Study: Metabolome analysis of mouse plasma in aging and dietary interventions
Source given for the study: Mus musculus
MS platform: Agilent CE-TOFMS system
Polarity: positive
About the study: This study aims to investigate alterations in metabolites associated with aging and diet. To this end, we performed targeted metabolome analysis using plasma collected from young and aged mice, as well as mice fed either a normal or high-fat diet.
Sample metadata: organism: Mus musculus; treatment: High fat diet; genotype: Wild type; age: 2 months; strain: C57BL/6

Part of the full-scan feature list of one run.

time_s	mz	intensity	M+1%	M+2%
1242	67.209	3.0e3	-	-
1242	425.213	6.5e3	-	-
1242	107.069	4.6e3	-	-
1243	151.089	4.1e3	-	-
1244	66.296	7.4e3	-	-
1244	93.050	2.9e3	-	-
1245	67.238	2.9e3	-	-
1246	66.719	4.2e3	-	-
1246	68.017	4.1e3	-	-
1247	68.023	4.0e3	-	-
1247	67.021	3.3e3	-	-
1248	97.171	7.5e3	-	-
1248	83.149	3.0e3	-	-
1250	68.073	2.6e3	-	-
1250	66.484	5.4e3	-	-
1250	66.931	3.2e3	-	-
1251	377.330	3.1e3	-	-
1252	66.587	4.8e3	-	-
1253	66.160	1.3e4	-	-
1253	135.027	2.7e3	-	-
1254	116.996	5.7e3	-	-
1254	66.709	4.0e3	-	-
1258	93.049	3.0e3	-	-
1259	153.035	6.2e3	-	-
1259	116.996	5.5e3	-	-
1259	66.841	3.5e3	-	-
1261	162.991	5.2e3	-	-
1261	165.063	4.9e3	-	-
1261	87.081	2.7e3	-	-
1262	65.935	9.8e3	-	-
1262	66.305	7.3e3	-	-
1262	66.380	6.0e3	-	-
1262	413.323	3.9e3	-	-
1264	67.266	2.8e3	-	-
1264	457.346	2.6e3	-	-
1264	487.358	3.5e3	-	-
1264	276.120	3.1e3	-	-
1265	93.049	3.1e3	-	-
1266	65.930	1.0e4	-	-
1266	64.980	2.8e3	-	-
1266	67.299	2.7e3	-	-
1267	66.277	7.6e3	-	-
1267	66.973	3.1e3	-	-
1268	66.738	4.1e3	-	-
1268	117.010	2.8e3	-	-
1268	66.644	4.5e3	-	-
1272	425.213	6.7e3	-	-
1273	87.077	2.7e3	-	-
1274	153.030	6.8e3	-	-
1274	84.962	3.1e3	-	-
1274	385.291	2.6e3	29	-
1275	267.228	2.8e3	-	-
1276	68.020	4.1e3	-	-
1276	67.025	3.3e3	-	-
1276	93.049	3.0e3	-	-
1277	65.864	1.2e4	-	-
1278	65.991	9.1e3	-	-
1280	183.211	2.7e3	-	-
1282	66.160	1.3e4	-	-
1283	93.052	3.0e3	-	-
1285	66.974	3.2e3	-	-
1286	66.766	3.9e3	-	-
1286	297.238	2.7e3	-	-
1286	162.995	4.1e3	-	-
1287	153.030	6.8e3	-	-
1287	97.202	2.6e3	-	-
1288	66.917	3.4e3	-	-
1288	182.038	2.9e3	-	-
1288	67.267	2.9e3	-	-
1289	66.029	8.7e3	-	-
1290	93.049	3.3e3	-	-
1290	164.096	2.8e3	-	-
1292	162.990	4.2e3	-	-
1294	134.997	5.6e3	-	-
1294	68.022	4.2e3	-	-
1294	182.033	3.4e3	-	-
1294	107.072	3.9e3	-	-
1294	67.030	3.2e3	-	-
1295	116.991	4.9e3	-	-
1295	297.245	2.6e3	-	-
1295	67.323	2.6e3	-	-
1296	66.587	4.6e3	-	-
1297	65.916	1.0e4	-	-
1297	64.985	2.7e3	-	-
1297	67.304	2.6e3	-	-
1298	64.017	3.9e3	-	-
1298	67.219	3.0e3	-	-
1300	66.230	8.8e3	-	-
1300	155.031	7.3e3	-	-
1301	66.418	5.9e3	-	-
1301	66.879	3.4e3	-	-
1303	116.996	6.0e3	-	-
1304	162.995	4.8e3	-	-
1304	93.051	3.1e3	-	-
1304	87.081	2.7e3	-	-
1306	67.002	3.2e3	-	-
1307	67.280	2.7e3	-	-
1308	182.038	2.7e3	-	-
1309	297.245	2.7e3	-	-
1310	93.052	2.9e3	-	-
1310	65.869	1.1e4	-	-
1313	55.037	1.1e4	-	-
1313	66.573	4.7e3	-	-
1315	68.020	4.5e3	-	-
1316	65.921	1.0e4	-	-
1316	182.038	2.6e3	-	-
1316	297.245	2.6e3	-	-
1318	68.076	2.6e3	-	-
1319	162.990	4.5e3	-	-
1319	66.903	3.5e3	-	-
1320	83.149	2.6e3	-	-
1320	65.991	9.1e3	-	-
1322	66.160	1.3e4	-	-
1322	457.346	2.7e3	-	-
1323	64.976	2.8e3	-	-
1323	68.067	2.7e3	-	-
1324	153.030	6.3e3	-	-
1324	182.038	2.7e3	-	-
1325	65.771	1.3e4	-	-
1325	134.997	6.1e3	-	-
1326	93.052	3.1e3	-	-
1326	165.058	4.9e3	-	-
1327	66.033	8.4e3	-	-
1328	66.277	7.2e3	-	-
1328	116.986	4.5e3	-	-
1330	68.998	5.8e3	-	-
1330	67.209	3.0e3	-	-
1330	135.023	3.0e3	-	-
1332	67.238	2.9e3	-	-
1333	151.095	4.4e3	-	-
1333	67.030	3.4e3	-	-
1334	107.069	4.0e3	-	-
1334	67.285	2.8e3	-	-
1335	153.035	5.8e3	-	-
1336	107.073	3.6e3	-	-
1336	67.181	3.4e3	-	-
1336	87.080	2.6e3	-	-
1337	66.160	1.3e4	-	-
1338	69.000	5.2e3	-	-
1339	182.033	3.2e3	-	-
1340	369.301	4.7e3	-	-
1340	66.841	3.7e3	-	-
1340	66.347	6.3e3	-	-
1341	116.996	5.8e3	-	-
1341	162.990	4.6e3	-	-
1344	165.063	4.9e3	-	-
1344	83.149	2.6e3	-	-
1346	153.030	6.0e3	-	-
1346	66.180	1.3e4	-	-
1346	66.672	4.3e3	-	-
1347	107.069	4.0e3	-	-
1348	68.019	4.1e3	-	-
1348	66.592	4.9e3	-	-
1348	66.959	3.3e3	-	-
1349	87.081	2.6e3	-	-
1350	65.855	1.1e4	-	-
1350	151.095	3.8e3	-	-
1351	66.390	6.0e3	-	-
1352	75.080	6.0e3	-	-
1352	297.245	2.7e3	-	-
1353	66.827	3.7e3	-	-
1354	425.219	7.1e3	-	-
1354	385.291	2.7e3	29	-
1354	65.939	9.7e3	-	-
1357	65.841	1.1e4	-	-
1358	66.889	3.4e3	-	-
1359	67.328	2.6e3	-	-
1360	66.409	5.7e3	-	-
1360	66.230	8.3e3	-	-
1360	68.081	2.7e3	-	-
1361	66.160	1.3e4	-	-
1362	66.024	8.7e3	-	-
1362	68.022	4.1e3	-	-
1362	66.860	3.5e3	-	-
1363	66.390	6.0e3	-	-
1363	93.049	3.0e3	-	-
1364	66.253	7.8e3	-	-
1364	135.022	3.3e3	-	-
1364	297.246	2.7e3	-	-
1364	153.007	6.6e3	-	-
1364	219.055	6.3e3	-	-
1364	134.997	5.9e3	-	-
1364	162.991	5.7e3	-	-
1364	182.038	2.8e3	-	-
1364	87.080	2.6e3	-	-
1365	65.818	1.2e4	-	-
1366	162.995	4.4e3	-	-
1366	165.059	4.3e3	-	-
1366	107.073	3.5e3	-	-
1367	66.681	4.3e3	-	-
1369	182.033	2.7e3	-	-
1369	385.291	2.7e3	-	-
1370	84.077	2.6e3	-	-
1370	66.019	8.6e3	-	-
1372	68.076	2.6e3	-	-
1372	55.037	1.1e4	-	-
1372	69.000	4.9e3	-	-
1372	66.794	3.9e3	-	-
1372	107.069	3.7e3	-	-
1373	68.016	4.0e3	-	-
1373	297.239	2.7e3	-	-
1374	93.050	3.1e3	-	-
1377	68.020	4.0e3	-	-
1377	487.366	3.1e3	-	-
1380	151.095	4.4e3	-	-
1380	66.898	3.4e3	-	-
1381	68.018	4.3e3	-	-
1382	153.031	6.5e3	-	-
1382	297.245	2.6e3	-	-
1382	97.216	2.6e3	-	-
1382	66.181	1.3e4	-	-
1382	67.026	3.3e3	-	-
1383	93.052	3.0e3	-	-
1384	66.714	4.1e3	-	-
1386	377.329	3.2e3	-	-
1386	66.427	5.8e3	-	-
1387	153.035	6.1e3	-	-
1388	116.997	4.9e3	-	-
1390	68.023	4.1e3	-	-
1390	107.073	3.7e3	-	-
1390	68.997	5.4e3	-	-
1390	107.069	3.8e3	-	-
1390	67.219	3.0e3	-	-
1392	66.437	5.7e3	-	-
1392	66.385	6.3e3	-	-
1394	135.023	2.8e3	-	-
1395	153.030	6.3e3	-	-
1395	487.358	3.4e3	-	-
1397	66.343	6.5e3	-	-
1397	87.080	2.6e3	-	-
1399	311.254	5.1e3	-	-
1400	267.228	2.6e3	-	-
1401	55.037	1.1e4	-	-
1403	93.052	2.9e3	-	-
1404	153.031	6.4e3	-	-
1405	65.967	9.3e3	-	-
1405	66.695	4.1e3	-	-
1405	182.033	3.1e3	-	-
1405	64.980	2.7e3	-	-
1406	66.305	6.9e3	-	-
1406	67.181	3.4e3	-	-
1406	66.832	3.6e3	-	-
1407	135.027	2.9e3	-	-
1408	182.038	2.7e3	-	-
1408	93.049	2.8e3	-	-
1409	66.019	8.8e3	-	-
1410	64.016	3.1e3	-	-
1410	83.149	2.7e3	-	-
1411	66.738	4.1e3	-	-
1411	107.069	3.6e3	-	-
1412	425.213	6.3e3	-	-
1413	55.037	1.0e4	-	-
1414	66.601	4.5e3	-	-
1414	68.017	3.6e3	-	-
1416	116.996	5.6e3	-	-
1416	162.990	5.1e3	-	-
1416	165.063	5.0e3	-	-
1416	297.239	2.7e3	29	-
1417	66.160	1.3e4	-	-
1417	66.230	8.4e3	-	-
1418	153.034	6.4e3	-	-
1418	135.027	2.9e3	-	-
1419	107.073	4.1e3	-	-
1420	66.181	1.3e4	-	-
1422	66.291	7.1e3	-	-
1422	162.995	4.2e3	-	-
1422	67.021	3.1e3	-	-
1422	66.314	6.8e3	-	-
1422	151.088	4.1e3	-	-
1422	68.071	2.7e3	-	-
1423	66.902	3.5e3	-	-
1423	97.212	2.6e3	-	-
1425	68.998	5.7e3	-	-
1425	66.775	4.0e3	-	-
1426	65.968	9.3e3	-	-
1426	107.069	4.3e3	-	-
1426	93.052	2.8e3	-	-
1429	64.016	3.3e3	-	-
1429	67.030	3.2e3	-	-
1429	297.245	2.6e3	-	-
1431	66.836	3.7e3	-	-
1433	64.980	2.7e3	-	-
1434	66.230	8.9e3	-	-
1434	107.072	3.7e3	-	-
1435	66.922	3.2e3	-	-
1435	182.033	2.8e3	-	-
1436	66.024	8.6e3	-	-
1437	425.213	6.4e3	-	-
1438	68.020	4.1e3	-	-
1439	83.149	2.6e3	-	-
1440	116.996	5.1e3	-	-
1440	66.888	3.5e3	-	-
1442	153.030	6.9e3	-	-
1443	457.346	2.6e3	-	-
1445	66.182	1.3e4	-	-
1446	66.695	4.2e3	-	-
1446	67.171	3.6e3	-	-
1447	66.582	4.6e3	-	-
1448	65.869	1.1e4	-	-
1450	66.992	3.2e3	-	-
1450	135.027	3.0e3	-	-
1450	93.052	2.8e3	-	-
1451	116.986	5.0e3	-	-
1451	93.049	3.0e3	-	-
1451	117.010	3.0e3	-	-
1452	66.249	7.4e3	-	-
1452	93.019	7.3e3	-	-
1452	425.213	6.2e3	-	-
1454	55.037	1.1e4	-	-
1454	425.219	7.1e3	-	-
1454	67.002	3.0e3	-	-
1455	66.686	4.3e3	-	-
1456	267.234	2.7e3	-	-
1458	67.026	3.4e3	-	-
1458	116.986	4.8e3	-	-
1459	457.353	3.1e3	-	-
1460	97.171	6.2e3	-	-
1460	97.203	3.9e3	-	-
1461	107.069	4.0e3	-	-
1462	182.038	2.7e3	-	-
1462	267.228	2.6e3	-	-
1463	67.238	3.0e3	-	-
1464	116.996	6.2e3	-	-
1464	135.027	2.9e3	-	-
1464	93.048	2.7e3	-	-
1466	66.455	5.9e3	-	-
1466	66.253	7.6e3	-	-
1468	162.995	3.9e3	-	-
1468	66.596	4.6e3	-	-
1468	66.756	3.9e3	-	-
1469	66.019	8.8e3	-	-
1469	151.095	4.1e3	-	-
1471	66.709	4.2e3	-	-
1472	251.073	3.2e3	-	-
1474	67.214	2.8e3	-	-
1475	65.996	9.2e3	-	-
1475	297.239	2.8e3	-	-
1475	83.149	2.6e3	-	-
1476	93.049	3.4e3	-	-
1477	135.027	3.1e3	-	-
1477	67.238	2.8e3	-	-
1480	66.182	1.3e4	-	-
1480	55.037	1.1e4	-	-
1480	67.342	2.6e3	-	-
1482	66.206	9.8e3	-	-
1482	97.203	3.5e3	-	-
1482	84.962	2.8e3	-	-
1482	297.245	2.6e3	-	-
1484	182.033	3.2e3	-	-
1485	66.691	4.2e3	-	-
1485	66.766	4.1e3	-	-
1486	135.026	2.9e3	-	-
1486	67.266	2.7e3	-	-
1487	66.526	5.0e3	-	-
1489	66.483	5.7e3	-	-
1490	66.024	9.0e3	-	-
1490	66.775	4.0e3	-	-
1493	116.996	4.4e3	-	-
1493	135.027	2.6e3	-	-
1494	297.239	2.8e3	-	-
1495	151.095	4.3e3	-	-
1496	66.889	3.5e3	-	-
1497	66.860	3.6e3	-	-
1497	135.023	3.0e3	-	-
1498	68.025	3.9e3	-	-
1498	65.864	1.1e4	-	-
1500	425.213	6.4e3	-	-
1500	66.893	3.4e3	-	-
1502	65.785	1.3e4	-	-
1502	153.031	6.8e3	-	-
1502	116.996	5.2e3	-	-
1502	66.710	4.2e3	-	-
1504	297.245	2.8e3	-	-
1505	66.879	3.4e3	-	-
1506	66.160	1.3e4	-	-
1506	311.254	4.9e3	-	-
1506	487.358	3.1e3	-	-
1508	66.352	6.4e3	-	-
1508	107.073	4.2e3	-	-
1508	55.037	1.1e4	-	-
1508	66.832	3.7e3	-	-
1508	51.106	2.6e3	-	-
1509	65.921	1.0e4	-	-
1509	425.213	6.6e3	-	-
1509	64.985	2.8e3	-	-
1512	117.010	2.9e3	-	-
1513	153.035	5.9e3	-	-
1513	182.033	3.1e3	-	-
1514	162.991	4.3e3	-	-
1514	107.069	3.8e3	-	-
1514	67.190	3.3e3	-	-
1514	65.996	8.8e3	-	-
1514	162.995	4.0e3	-	-
1514	68.020	4.0e3	-	-
1515	425.219	6.8e3	-	-
1517	66.324	7.0e3	-	-
1518	66.160	1.3e4	-	-
1520	153.035	5.6e3	-	-
1522	67.030	3.4e3	-	-
1523	425.213	6.6e3	28	-
